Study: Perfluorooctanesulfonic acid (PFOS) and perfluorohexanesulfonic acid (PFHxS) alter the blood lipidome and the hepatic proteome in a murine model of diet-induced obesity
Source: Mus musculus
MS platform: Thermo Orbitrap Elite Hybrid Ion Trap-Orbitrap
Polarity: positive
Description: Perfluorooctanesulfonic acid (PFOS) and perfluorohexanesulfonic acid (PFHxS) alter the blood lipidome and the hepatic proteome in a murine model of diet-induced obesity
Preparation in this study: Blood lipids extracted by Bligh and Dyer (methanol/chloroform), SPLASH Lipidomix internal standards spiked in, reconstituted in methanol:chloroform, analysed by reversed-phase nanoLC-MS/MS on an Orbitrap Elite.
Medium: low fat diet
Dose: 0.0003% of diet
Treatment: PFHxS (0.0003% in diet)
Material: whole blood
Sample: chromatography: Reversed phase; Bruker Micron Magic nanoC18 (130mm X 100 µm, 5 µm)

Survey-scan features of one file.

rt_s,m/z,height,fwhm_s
1796,523.133,5.3e2,40
1798,732.966,6.0e2,24
1798,487.092,5.5e2,11
1805,432.885,9.2e2,17
1806,523.114,5.2e3,14
1808,430.888,1.2e3,21
1810,491.052,5.6e2,96
1816,414.269,5.1e2,28
1827,594.340,6.3e2,25
1831,447.099,5.1e2,25
1834,710.953,5.3e2,23
1836,449.114,6.5e2,12
1839,543.118,9.2e2,61
1839,434.883,7.1e2,10
1841,430.888,1.5e3,7
1844,447.293,7.8e2,18
1845,564.074,8.0e2,19
1845,601.088,5.6e2,31
1848,393.298,1.1e3,43
1851,387.193,8.0e2,31
1854,462.147,6.1e3,546
1854,506.108,7.8e2,15
1854,751.439,6.7e2,9
1854,524.117,6.5e2,21
1854,616.140,6.2e2,34
1854,592.324,5.1e2,20
1855,759.222,7.9e2,54
1855,644.914,7.0e2,35
1857,391.284,6.7e2,33
1857,373.220,6.1e2,20
1858,430.888,2.5e3,18
1858,432.885,2.2e3,9
1858,428.891,1.5e3,11
1858,434.882,1.1e3,14
1858,452.871,8.5e2,10
1858,418.995,5.5e2,28
1860,414.270,6.8e2,31
1860,409.162,6.5e2,31
1862,565.071,7.0e2,47
1862,540.159,6.3e2,36
1862,463.131,5.9e2,27
1862,669.405,5.8e2,23
1863,441.072,1.2e3,17
1863,668.177,1.1e3,31
1863,713.431,8.3e2,31
1863,687.201,8.0e2,8
1863,596.356,6.9e2,14
1863,689.158,5.2e2,30
1863,413.076,5.2e2,23
1865,459.082,8.0e2,17
1865,741.195,7.9e2,58
1865,653.142,5.5e2,10
1865,449.114,5.4e2,44
1866,754.979,6.5e2,22
1866,596.155,5.9e2,51
1868,481.064,1.1e3,21
1868,667.428,5.6e2,25
1869,724.955,7.4e2,21
1869,431.068,5.1e2,41
1872,413.266,1.2e3,14
1873,711.454,6.9e2,21
1875,356.074,6.2e2,31
1886,733.468,7.1e2,24
1886,596.155,5.4e2,13
1889,687.200,6.4e2,17
1891,490.055,6.5e2,54
1892,414.061,8.6e2,25
1892,724.954,6.6e2,18
1892,584.356,5.2e2,29
1896,614.387,6.1e2,21
1906,699.409,5.1e2,17
1909,471.306,9.7e2,13
1909,645.415,5.6e2,5
1912,430.888,1.8e3,10
1912,432.885,1.6e3,8
1912,428.891,1.3e3,6
1912,452.870,7.3e2,6
1912,434.882,6.1e2,12
1912,725.456,5.3e2,10
1913,465.143,5.2e2,10
1914,677.396,5.3e2,19
1918,463.146,2.0e3,359
1918,687.200,5.9e2,13
1918,760.219,5.6e2,15
1924,741.981,5.6e2,14
1924,447.099,5.1e2,49
1928,357.049,5.3e2,16
1932,464.143,1.6e3,217
1934,470.099,5.6e2,33
1935,655.383,5.6e2,7
1937,686.432,5.5e2,39
1938,596.155,5.7e2,46
1940,576.329,5.1e2,13
1943,469.081,6.2e2,14
1955,428.891,6.9e2,38
1960,549.023,6.7e2,10
1972,686.411,7.0e2,16
1973,432.885,1.2e3,12
1975,666.913,5.3e2,13
1976,447.124,8.8e2,33
1976,414.270,6.5e2,12
1976,659.385,5.9e2,16
1979,830.034,6.0e2,13
1980,652.146,5.5e2,42
1982,505.335,1.2e3,16
1982,664.397,8.9e2,17
1982,440.088,8.1e2,12
1982,469.081,5.4e2,12
1983,601.088,5.7e2,15
1983,1150.679,5.4e2,16
1985,674.887,7.3e2,16
1985,727.951,7.0e2,26
1986,725.469,7.7e2,13
1986,675.412,6.6e2,19
1986,625.897,6.1e2,12
1988,611.858,7.1e2,28
1988,373.080,5.6e2,40
1988,614.179,5.2e2,12
1989,669.174,5.8e2,31
1991,705.938,7.9e2,19
1991,732.952,7.2e2,23
1993,430.888,1.3e3,26
1993,719.452,8.5e2,28
1993,762.962,7.8e2,22
1993,1067.582,7.3e2,16
1995,749.463,9.6e2,24
1995,759.222,8.3e2,43
1995,807.459,7.9e2,17
1995,762.977,7.7e2,16
1996,819.514,1.0e3,17
1996,974.575,9.6e2,21
1996,801.986,8.6e2,13
1996,628.375,8.0e2,8
1996,626.382,6.4e2,17
1996,825.470,6.3e2,21
2002,579.106,2.2e3,145
2002,710.437,1.7e3,58
2002,705.952,1.0e3,23
2004,755.480,6.5e3,90
2004,741.980,5.0e3,114
2004,688.386,1.8e3,40
2004,743.435,1.8e3,55
2004,674.884,9.6e2,16
2004,935.504,9.3e2,24
2008,777.493,4.4e3,93
2008,699.408,3.0e3,109
2008,652.911,2.1e3,44
2008,741.464,1.6e3,34
2008,788.986,1.5e3,32
2008,597.347,1.4e3,21
2008,759.952,1.3e3,29
2008,740.950,1.1e3,34
2013,710.952,1.2e4,90
2013,684.203,6.4e3,82
2013,691.417,6.2e3,84
2013,593.158,4.7e3,694
2013,623.401,4.3e3,79
2013,577.126,3.9e3,83
2013,757.456,3.5e3,120
2013,667.929,3.4e3,93
2013,677.395,3.4e3,119
2013,799.004,3.3e3,93
2013,594.340,2.5e3,27
2013,667.176,2.3e3,59
2013,666.373,2.1e3,46
2013,592.324,1.9e3,48
2013,779.469,1.8e3,80
2013,634.894,1.7e3,34
2013,730.438,1.2e3,34
2013,729.425,1.1e3,34
2016,680.426,1.2e4,103
2016,658.413,1.2e4,90
2016,732.965,1.1e4,81
2016,746.465,8.3e3,86
2016,669.404,6.6e3,106
2016,538.162,5.3e3,100
2016,702.408,5.2e3,158
2016,735.443,4.4e3,91
2016,521.135,3.9e3,389
2016,722.946,3.1e3,159
2016,601.388,2.8e3,82
2016,666.411,2.1e3,36
2016,685.399,2.1e3,61
2016,581.352,2.1e3,26
2016,812.505,2.0e3,60
2016,707.924,2.0e3,51
2016,655.352,1.9e3,36
2016,630.898,1.6e3,25
2016,821.520,1.6e3,42
2016,663.896,1.5e3,42
2016,699.378,1.3e3,42
2016,846.542,1.3e3,29
2016,683.925,1.3e3,39
2016,829.532,1.2e3,31
2016,1062.627,1.2e3,29
2016,595.371,1.1e3,39
2020,702.439,1.3e4,91
2020,666.926,1.2e4,84
2020,724.452,1.1e4,86
2020,644.913,9.4e3,79
2020,713.430,6.3e3,82
2020,741.478,5.8e3,116
2020,765.969,5.1e3,113
2020,776.991,4.9e3,106
2020,763.491,4.6e3,120
2020,655.381,3.6e3,125
2020,747.468,3.6e3,38
2020,647.893,3.5e3,78
2020,790.491,3.5e3,102
2020,678.920,2.9e3,91
2020,633.369,2.6e3,76
2020,740.447,2.3e3,63
2020,727.449,2.2e3,55
2020,721.422,2.1e3,53
2020,710.398,2.0e3,46
2020,699.911,2.0e3,47
2020,674.924,2.0e3,50
2020,523.113,1.8e3,81
2020,690.444,1.8e3,28
2020,725.425,1.7e3,21
2020,713.950,1.5e3,26
2020,758.489,1.4e3,46
2020,644.360,1.4e3,38
2020,696.901,1.3e3,32
2020,718.913,1.1e3,38
2020,641.883,1.1e3,41
2020,790.963,1.1e3,39
2021,754.978,7.9e3,86
2021,697.452,7.0e3,113
2021,719.465,7.0e3,119
2021,743.956,6.8e3,154
2021,768.478,5.3e3,90
2021,675.941,5.0e3,108
2021,785.505,3.7e3,111
2021,799.506,2.6e3,77
2021,810.498,2.3e3,34
2021,808.020,2.0e3,36
2021,712.457,1.9e3,36
2021,696.937,1.8e3,52
2021,801.483,1.7e3,42
2021,818.510,1.7e3,57
2021,779.971,1.6e3,37
2021,691.936,1.4e3,38
2021,1046.603,1.4e3,30
2021,780.458,1.1e3,42
2023,655.903,6.8e3,145
2023,625.378,4.4e3,108
2023,813.006,1.7e3,36
2023,738.440,1.5e3,36
2023,703.944,1.5e3,43
2023,681.399,1.4e3,28
2023,832.009,1.4e3,60
2023,576.411,1.3e3,30
2027,503.134,4.2e3,51
2027,615.139,2.1e3,74
2027,688.424,2.0e3,63
2027,692.420,2.0e3,48
2031,414.269,5.0e3,102
2031,441.297,4.8e3,34
2031,414.061,3.9e3,55
2031,542.120,3.9e3,105
2031,543.117,2.3e3,93
2031,469.081,2.0e3,44
2031,718.950,1.6e3,46
2032,353.146,2.5e3,16
2032,670.407,2.3e3,80
2032,469.328,1.6e3,30
2032,869.495,1.5e3,52
2032,1133.652,1.4e3,49
2035,592.875,2.8e3,75
2035,631.915,2.5e3,96
2035,375.214,2.1e3,70
2035,506.105,1.9e3,78
2035,396.068,1.5e3,34
2035,367.209,1.4e3,10
2037,537.165,7.4e3,112
2037,383.156,2.3e3,27
2037,401.036,1.4e3,23
2040,425.287,1.3e4,119
2040,455.225,1.2e4,13
2040,427.194,1.9e3,48
2040,821.018,1.5e3,64
2043,541.120,9.2e3,102
2043,675.439,6.3e3,114
2043,633.890,5.5e3,130
2043,359.240,3.6e3,122
2043,373.220,3.4e3,65
2043,644.398,1.9e3,59
2043,595.161,1.7e3,19
2043,1067.580,1.4e3,38
2046,367.136,4.8e3,15
2046,702.909,3.8e3,160
2046,680.896,3.6e3,159
2046,425.215,3.1e3,85
2046,365.193,2.7e3,84
2046,362.024,2.6e3,133
2046,809.995,2.4e3,96
2046,363.178,2.4e3,74
2046,597.346,1.8e3,22
2050,552.329,8.7e3,18
2050,656.405,5.0e3,120
2050,647.391,4.6e3,102
2050,611.877,3.6e3,132
2050,658.883,3.3e3,148
2050,534.318,3.2e3,142
2050,475.019,3.1e3,68
2050,636.869,2.9e3,157
2050,352.267,2.8e3,57
2050,533.005,2.4e3,32
2050,807.518,2.2e3,94
2050,363.015,2.1e3,40
2053,622.900,7.0e3,84
2053,678.418,6.4e3,114
2053,744.457,5.3e3,145
2053,766.471,4.9e3,104
2053,609.400,3.0e3,89
2053,431.068,2.9e3,46
2053,589.864,2.6e3,51
2053,556.681,2.4e3,28
2053,414.080,2.1e3,43
2053,642.405,2.1e3,78
2053,587.387,1.8e3,67
2053,572.856,1.5e3,25
2056,501.077,1.2e4,11
2056,473.038,9.4e3,19
2056,418.995,9.0e3,131
2056,636.400,8.8e3,100
2056,353.040,7.9e3,42
2056,389.112,7.6e3,15
2056,614.387,6.5e3,77
2056,393.286,5.8e3,19
2056,427.059,4.9e3,126
2056,631.413,4.3e3,112
2056,600.887,4.3e3,78
2056,787.982,3.8e3,118
2056,480.157,3.6e3,35
2056,438.197,3.6e3,81
2056,399.006,3.6e3,38
2056,527.330,3.0e3,41
2056,512.989,2.8e3,11
2056,534.254,2.7e3,18
2056,505.087,2.6e3,42
2056,542.006,2.5e3,42
2056,538.350,2.4e3,38
2056,481.817,2.3e3,25
2056,391.209,2.1e3,38
2056,521.118,2.1e3,18
2056,713.949,2.1e3,28
2056,396.976,2.0e3,18
2056,401.287,1.9e3,40
2056,520.317,1.7e3,21
2056,520.339,1.7e3,38
2056,576.410,1.5e3,18
2058,699.930,8.6e3,123
2058,371.241,6.7e3,19
2058,653.426,6.0e3,102
2058,405.225,5.0e3,113
2058,724.420,5.0e3,158
2058,746.434,3.8e3,114
2058,768.446,2.8e3,213
2058,570.361,2.7e3,70
2058,603.364,2.6e3,75
2058,578.874,2.5e3,73
2058,576.329,2.5e3,102
2058,373.256,2.5e3,61
2058,548.348,2.3e3,42
2058,373.081,2.2e3,65
2058,470.795,2.1e3,19
2058,764.495,2.1e3,66
2058,361.267,1.9e3,61
2058,586.857,1.6e3,28
2061,721.943,9.8e3,126
2061,677.917,9.4e3,118
2061,368.103,3.1e3,25
2061,691.936,2.0e3,34
2061,620.436,1.9e3,26
2061,790.460,1.8e3,80
2065,680.394,5.6e3,152
2065,563.375,5.4e3,19
2065,353.230,4.2e3,29
2065,614.355,3.6e3,145
2065,395.259,3.2e3,137
2065,365.136,2.4e3,124
2065,592.342,1.9e3,91
2068,788.483,3.1e3,143
2068,719.419,2.3e3,84
2068,808.019,2.2e3,40
2068,631.366,2.1e3,25
2068,469.081,1.6e3,23
2072,441.152,9.5e3,10
2072,407.241,5.8e3,122
2072,658.381,5.2e3,137
2072,441.070,1.8e3,77
2075,371.123,1.3e4,46
2075,489.105,7.8e3,131
2075,443.150,5.6e3,27
2075,547.058,2.0e3,61
2077,415.087,5.7e3,142
2077,351.178,2.9e3,116
2080,766.972,2.1e3,93
